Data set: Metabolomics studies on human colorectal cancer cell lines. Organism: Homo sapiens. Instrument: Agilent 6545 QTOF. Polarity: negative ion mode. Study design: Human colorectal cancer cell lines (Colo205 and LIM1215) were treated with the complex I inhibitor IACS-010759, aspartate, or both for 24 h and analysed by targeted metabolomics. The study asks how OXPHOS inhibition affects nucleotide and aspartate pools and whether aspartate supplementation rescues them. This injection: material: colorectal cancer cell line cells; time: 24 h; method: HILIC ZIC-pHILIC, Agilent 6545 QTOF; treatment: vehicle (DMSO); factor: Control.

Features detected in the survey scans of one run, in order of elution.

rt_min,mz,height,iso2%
6.37,418.099,4.9e3,-
6.38,120.053,6.2e3,-
6.39,255.107,3.4e3,-
6.39,835.531,3.0e3,-
6.39,295.003,2.6e3,-
6.40,594.988,2.7e3,-
6.44,352.098,6.8e3,-
6.44,834.523,2.2e3,-
6.45,344.041,2.8e3,-
6.45,644.987,2.1e3,-
6.46,325.205,5.5e3,-
6.46,329.114,2.4e3,-
6.48,98.956,2.1e3,-
6.49,108.998,2.5e3,-
6.50,434.123,3.1e3,-
6.50,251.030,2.4e3,-
6.52,874.614,2.7e3,-
6.53,876.627,2.1e3,-
6.54,848.636,4.7e3,-
6.54,247.460,4.7e3,-
6.54,189.031,3.2e3,-
6.55,998.015,2.3e3,-
6.55,99.926,2.1e3,-
6.57,233.039,2.9e3,-
6.58,331.001,2.8e3,-
6.58,849.641,2.4e3,-
6.59,373.083,4.2e3,-
6.61,743.543,2.5e3,-
6.64,283.283,6.4e3,-
6.64,416.111,5.3e3,-
6.65,247.460,4.9e3,-
6.65,722.511,2.4e3,-
6.65,876.679,2.3e3,-
6.65,118.016,2.1e3,-
6.67,828.990,3.1e3,-
6.67,742.568,2.6e3,-
6.68,767.542,3.1e3,-
6.68,844.590,2.5e3,-
6.70,795.560,2.1e3,-
6.71,250.980,3.4e3,-
6.71,819.558,2.5e3,-
6.72,372.098,2.8e3,-
6.72,199.007,2.5e3,-
6.75,111.000,3.5e3,-
6.76,135.985,6.2e3,-
6.76,255.252,4.9e3,-
6.77,255.087,6.4e3,-
6.77,108.997,2.5e3,-
6.79,108.020,3.3e3,-
6.81,435.105,9.3e3,-
6.81,181.006,4.6e3,-
6.82,284.267,2.7e3,-
6.83,255.232,1.1e4,-
6.83,293.196,4.2e3,-
6.84,294.982,6.7e3,-
6.87,130.993,7.3e3,-
6.87,262.989,2.3e3,-
6.88,331.000,3.6e3,-
6.88,100.961,2.2e3,-
6.89,256.236,2.4e3,-
6.90,255.107,2.7e3,-
6.90,849.644,2.2e3,-
6.91,244.985,9.3e3,-
6.91,195.005,4.6e3,-
6.91,434.123,2.8e3,-
6.92,498.977,3.5e3,-
6.92,868.569,2.3e3,-
6.94,766.566,3.6e3,-
6.94,149.995,2.2e3,-
6.96,297.153,6.2e3,-
6.96,418.098,5.4e3,-
6.96,419.079,2.3e3,-
6.97,694.958,5.3e3,-
6.98,416.089,1.1e4,-
6.98,154.087,2.2e3,-
6.98,197.958,2.1e3,-
6.99,339.221,3.9e3,-
7.00,180.989,8.9e3,-
7.00,434.099,6.4e3,-
7.00,250.977,3.4e3,-
7.00,1044.933,2.1e3,-
7.01,544.966,9.0e3,-
7.01,987.012,7.3e3,-
7.02,339.200,8.5e3,-
7.03,352.098,8.0e3,-
7.03,344.999,4.8e3,-
7.05,344.978,1.0e4,-
7.05,394.997,5.2e3,-
7.05,131.007,4.0e3,-
7.05,265.148,3.2e3,-
7.05,118.016,2.3e3,-
7.05,379.931,2.2e3,-
7.06,494.970,1.1e4,-
7.06,498.953,8.7e3,-
7.06,599.156,3.4e3,-
7.06,295.003,3.0e3,-
7.06,988.012,2.1e3,-
7.07,471.965,6.2e3,-
7.07,245.004,5.0e3,-
7.07,94.005,3.9e3,-
7.07,242.961,3.1e3,-
7.07,220.936,2.7e3,-
7.08,280.983,9.8e3,-
7.08,848.638,4.6e3,-
7.08,293.197,4.2e3,-
7.08,430.973,3.2e3,-
7.08,380.999,2.5e3,-
7.09,444.973,9.5e3,-
7.09,90.010,8.9e3,-
7.09,164.984,7.3e3,-
7.09,603.960,6.3e3,-
7.09,247.463,5.2e3,-
7.09,819.558,2.8e3,-
7.09,742.568,2.2e3,-
7.10,311.188,7.8e3,-
7.10,258.921,6.0e3,-
7.10,644.959,5.7e3,-
7.10,373.083,4.2e3,-
7.10,96.009,3.1e3,-
7.10,373.103,2.9e3,-
7.10,340.202,2.3e3,-
7.11,281.003,4.8e3,-
7.11,302.928,3.1e3,-
7.11,240.160,2.7e3,-
7.12,194.988,9.4e3,-
7.12,114.936,4.4e3,-
7.12,90.021,4.4e3,-
7.12,242.980,2.7e3,-
7.12,240.143,2.6e3,-
7.12,164.003,2.2e3,-
7.12,223.188,2.2e3,-
7.14,198.954,8.9e3,-
7.14,165.000,3.7e3,-
7.14,163.988,3.6e3,-
7.14,326.030,3.6e3,-
7.14,251.031,2.5e3,-
7.15,325.205,7.1e3,-
7.15,380.976,4.5e3,-
7.15,198.971,4.4e3,-
7.15,144.992,3.4e3,-
7.15,258.940,3.0e3,-
7.15,807.990,3.0e3,-
7.15,480.309,2.1e3,-
7.16,112.985,5.5e3,-
7.16,594.989,3.3e3,-
7.16,141.924,3.2e3,-
7.16,469.945,3.1e3,-
7.16,944.940,2.9e3,-
7.16,112.999,2.8e3,-
7.16,426.837,2.6e3,-
7.16,329.114,2.5e3,-
7.16,196.045,2.5e3,-
7.16,597.303,2.5e3,-
7.16,480.969,2.5e3,-
7.16,478.293,2.4e3,-
7.16,116.934,2.3e3,-
7.16,1007.000,2.2e3,-
7.17,394.975,1.1e4,-
7.17,231.005,6.6e3,-
7.17,196.028,5.3e3,-
7.17,994.936,2.7e3,-
7.17,599.318,2.2e3,-
7.18,388.968,1.0e4,-
7.18,115.076,7.8e3,-
7.18,66.010,6.8e3,-
7.18,388.990,5.2e3,-
7.18,260.128,4.1e3,-
7.18,115.090,3.5e3,-
7.18,242.176,2.9e3,-
7.18,227.129,2.3e3,-
7.19,371.082,1.0e4,-
7.19,143.021,8.5e3,-
7.19,235.189,8.3e3,-
7.19,214.145,6.9e3,-
7.19,156.005,6.5e3,-
7.19,300.119,5.8e3,-
7.19,143.035,5.5e3,-
7.19,101.061,4.9e3,-
7.19,240.100,4.8e3,-
7.19,359.170,4.5e3,-
7.19,201.077,4.5e3,-
7.19,347.117,4.2e3,-
7.19,290.991,4.2e3,-
7.19,147.043,4.1e3,-
7.19,375.031,4.0e3,-
7.19,187.061,3.9e3,-
7.19,127.040,3.9e3,-
7.19,293.113,3.8e3,-
7.19,148.044,3.7e3,-
7.19,171.066,3.6e3,-
7.19,156.021,3.5e3,-
7.19,115.040,3.3e3,-
7.19,172.987,3.3e3,-
7.19,127.075,3.3e3,-
7.19,284.152,3.3e3,-
7.19,138.020,3.2e3,-
7.19,79.958,3.1e3,-
7.19,152.987,3.1e3,-
7.19,226.108,3.1e3,-
7.19,185.082,3.0e3,-
